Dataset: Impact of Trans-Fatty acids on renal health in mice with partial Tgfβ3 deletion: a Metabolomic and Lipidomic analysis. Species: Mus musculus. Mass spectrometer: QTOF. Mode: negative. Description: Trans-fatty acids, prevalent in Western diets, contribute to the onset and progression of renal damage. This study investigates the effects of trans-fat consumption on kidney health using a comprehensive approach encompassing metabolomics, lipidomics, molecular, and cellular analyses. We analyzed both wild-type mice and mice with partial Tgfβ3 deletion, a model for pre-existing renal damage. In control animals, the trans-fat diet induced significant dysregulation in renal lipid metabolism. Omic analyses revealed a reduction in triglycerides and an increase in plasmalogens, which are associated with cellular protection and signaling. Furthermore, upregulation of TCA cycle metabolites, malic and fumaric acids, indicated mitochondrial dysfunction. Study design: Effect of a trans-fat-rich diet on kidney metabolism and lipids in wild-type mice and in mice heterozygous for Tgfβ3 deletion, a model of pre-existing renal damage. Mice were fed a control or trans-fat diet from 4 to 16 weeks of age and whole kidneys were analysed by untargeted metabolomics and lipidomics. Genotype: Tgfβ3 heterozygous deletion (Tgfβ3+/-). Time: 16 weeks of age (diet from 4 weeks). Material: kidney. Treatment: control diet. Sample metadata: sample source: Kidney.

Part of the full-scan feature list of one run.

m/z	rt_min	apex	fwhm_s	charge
142.944	33.50	2.3e3	47	-
182.897	33.50	1.8e3	21	-
1115.989	33.50	1.6e3	16	-
756.958	33.50	1.2e3	68	-
1004.958	33.50	1.1e3	60	-
567.772	33.50	1.0e3	4	-
752.962	33.50	1.0e3	12	-
706.960	33.50	1.0e3	87	-
656.963	33.50	1.0e3	52	-
1054.953	33.50	1.0e3	67	-
392.883	33.50	9.7e2	12	-
351.905	33.50	9.5e2	18	-
750.959	33.52	3.4e3	40	-
166.866	33.52	3.2e3	13	-
800.955	33.52	3.1e3	59	-
170.871	33.52	2.9e3	16	-
310.861	33.52	2.9e3	8	-
147.959	33.52	2.8e3	4	-
148.956	33.52	2.8e3	9	-
437.815	33.52	2.8e3	7	-
176.954	33.52	2.5e3	7	-
275.903	33.52	2.2e3	9	-
211.918	33.52	2.1e3	14	-
138.907	33.52	1.9e3	20	-
674.955	33.52	1.8e3	29	-
92.903	33.52	1.7e3	17	-
201.893	33.52	1.6e3	12	-
167.874	33.52	1.6e3	7	-
312.856	33.52	1.6e3	9	-
309.861	33.52	1.6e3	7	-
207.919	33.52	1.6e3	18	-
1022.931	33.52	1.6e3	62	-
421.841	33.52	1.4e3	6	-
208.935	33.52	1.2e3	6	-
124.889	33.52	1.2e3	14	-
184.922	33.52	1.2e3	13	-
129.937	33.52	1.2e3	18	-
451.865	33.52	1.2e3	4	-
452.848	33.52	1.2e3	6	-
104.965	33.52	1.1e3	5	-
171.820	33.52	1.0e3	11	-
906.948	33.52	8.9e2	48	-
988.929	33.53	2.8e3	14	-
1038.927	33.53	2.5e3	12	-
900.949	33.53	2.3e3	29	-
172.867	33.53	2.1e3	24	-
774.950	33.53	1.9e3	34	-
824.946	33.53	1.6e3	62	-
724.955	33.53	1.6e3	65	-
1088.923	33.53	1.6e3	11	-
130.875	33.53	1.6e3	12	-
198.893	33.53	1.5e3	13	-
482.815	33.53	1.4e3	39	-
874.943	33.53	1.4e3	152	-
197.891	33.53	1.4e3	14	-
954.962	33.53	1.3e3	21	-
624.960	33.53	1.3e3	31	-
123.901	33.53	1.2e3	13	-
193.857	33.53	1.2e3	8	-
420.843	33.53	1.2e3	8	-
272.866	33.53	1.2e3	18	-
297.828	33.53	1.0e3	7	-
154.899	33.53	9.7e2	7	-
622.959	33.55	3.3e3	7	-
772.949	33.55	3.0e3	10	-
922.938	33.55	2.4e3	12	-
728.959	33.55	1.9e3	7	-
203.889	33.55	1.5e3	12	-
213.916	33.55	1.4e3	13	-
248.968	33.55	1.3e3	8	-
828.951	33.55	1.3e3	15	-
234.868	33.55	1.3e3	9	-
219.846	33.55	1.2e3	8	-
1065.992	33.55	1.1e3	9	-
178.993	33.55	1.0e3	5	-
852.955	33.55	9.6e2	15	-
244.985	33.57	3.5e3	12	-
790.958	33.57	3.4e3	8	-
740.961	33.57	3.3e3	7	-
672.955	33.57	3.3e3	7	-
572.962	33.57	3.3e3	6	-
990.945	33.57	3.2e3	9	-
872.942	33.57	3.2e3	10	-
690.965	33.57	3.1e3	6	-
422.972	33.57	3.1e3	6	-
428.978	33.57	2.9e3	7	-
522.966	33.57	2.9e3	7	-
822.946	33.57	2.8e3	12	-
640.968	33.57	2.8e3	6	-
472.968	33.57	2.8e3	6	-
528.972	33.57	2.7e3	8	-
590.971	33.57	2.6e3	6	-
754.975	33.57	2.6e3	8	-
704.979	33.57	2.5e3	7	-
478.975	33.57	2.5e3	8	-
208.984	33.57	2.4e3	11	-
972.936	33.57	2.4e3	15	-
372.974	33.57	2.3e3	7	-
854.970	33.57	2.3e3	12	-
804.972	33.57	2.2e3	13	-
258.983	33.57	2.2e3	10	-
654.983	33.57	2.1e3	7	-
604.987	33.57	2.1e3	6	-
578.968	33.57	2.0e3	11	-
628.965	33.57	2.0e3	7	-
678.961	33.57	1.9e3	9	-
1090.938	33.57	1.6e3	12	-
189.859	33.57	1.6e3	8	-
554.988	33.57	1.6e3	4	-
322.978	33.57	1.5e3	9	-
778.954	33.57	1.5e3	17	-
540.974	33.57	1.5e3	5	-
401.877	33.57	1.3e3	7	-
889.939	33.57	1.3e3	15	-
312.985	33.57	1.3e3	9	-
501.871	33.57	1.2e3	4	-
1019.956	33.57	1.0e3	27	-
676.967	33.57	8.6e2	6	-
407.825	33.58	3.4e3	4	-
940.947	33.58	3.4e3	10	-
296.990	33.58	3.2e3	8	-
95.952	33.58	3.2e3	9	-
205.841	33.58	3.2e3	10	-
455.824	33.58	3.2e3	5	-
146.869	33.58	2.8e3	9	-
457.820	33.58	2.7e3	6	-
94.981	33.58	2.7e3	9	-
505.819	33.58	2.6e3	4	-
507.817	33.58	2.3e3	5	-
240.856	33.58	2.3e3	9	-
555.817	33.58	2.3e3	5	-
1040.941	33.58	2.2e3	11	-
500.975	33.58	2.2e3	14	-
557.815	33.58	2.2e3	4	-
344.979	33.58	2.2e3	12	-
176.837	33.58	2.1e3	6	-
305.834	33.58	2.1e3	5	-
93.035	33.58	2.0e3	7	-
183.834	33.58	1.9e3	5	-
191.860	33.58	1.7e3	8	-
139.007	33.58	1.6e3	11	-
294.988	33.58	1.6e3	8	-
605.813	33.58	1.5e3	6	-
655.811	33.58	1.5e3	11	-
234.975	33.58	1.5e3	6	-
307.831	33.58	1.5e3	4	-
474.973	33.58	1.3e3	13	-
473.283	33.58	1.3e3	12	-
219.884	33.58	1.3e3	5	-
209.834	33.58	1.1e3	8	-
358.975	33.58	1.1e3	6	-
168.866	33.58	1.1e3	14	-
702.964	33.58	1.1e3	8	-
652.969	33.58	9.8e2	7	-
221.843	33.58	9.4e2	7	-
166.834	33.60	3.2e3	5	-
207.837	33.60	3.0e3	10	-
293.901	33.60	3.0e3	6	-
218.890	33.60	2.9e3	9	-
187.862	33.60	2.5e3	8	-
337.206	33.60	2.4e3	13	-
397.227	33.60	2.4e3	10	-
193.816	33.60	2.4e3	4	-
122.894	33.60	2.3e3	11	-
367.920	33.60	2.0e3	8	-
178.834	33.60	1.9e3	4	-
366.919	33.60	1.7e3	6	-
247.878	33.60	1.6e3	9	-
203.956	33.60	1.6e3	12	-
251.865	33.60	1.5e3	4	-
142.876	33.60	1.4e3	5	-
450.977	33.60	1.2e3	17	-
441.253	33.60	1.1e3	13	-
439.941	33.60	1.1e3	5	-
287.910	33.60	9.8e2	4	-
499.968	33.60	9.7e2	8	-
802.958	33.60	9.6e2	18	-
285.852	33.60	9.6e2	6	-
265.000	33.62	2.7e3	9	-
268.983	33.62	2.2e3	32	-
182.917	33.62	2.0e3	20	-
904.965	33.62	1.7e3	24	-
437.945	33.62	1.2e3	6	-
441.941	33.62	1.1e3	7	-
393.172	33.62	9.5e2	11	-
197.028	33.62	8.8e2	10	-
183.923	33.63	2.9e3	16	-
318.980	33.63	1.7e3	20	-
227.913	33.63	1.7e3	28	-
107.907	33.63	1.1e3	13	-
321.211	33.63	1.0e3	13	-
96.939	33.63	9.1e2	34	-
199.900	33.65	2.5e3	17	-
226.922	33.65	1.5e3	26	-
377.949	33.65	1.4e3	16	-
449.971	33.65	1.4e3	15	-
150.962	33.65	1.3e3	20	-
243.890	33.65	1.2e3	17	-
371.957	33.65	1.1e3	14	-
184.878	33.65	1.1e3	10	-
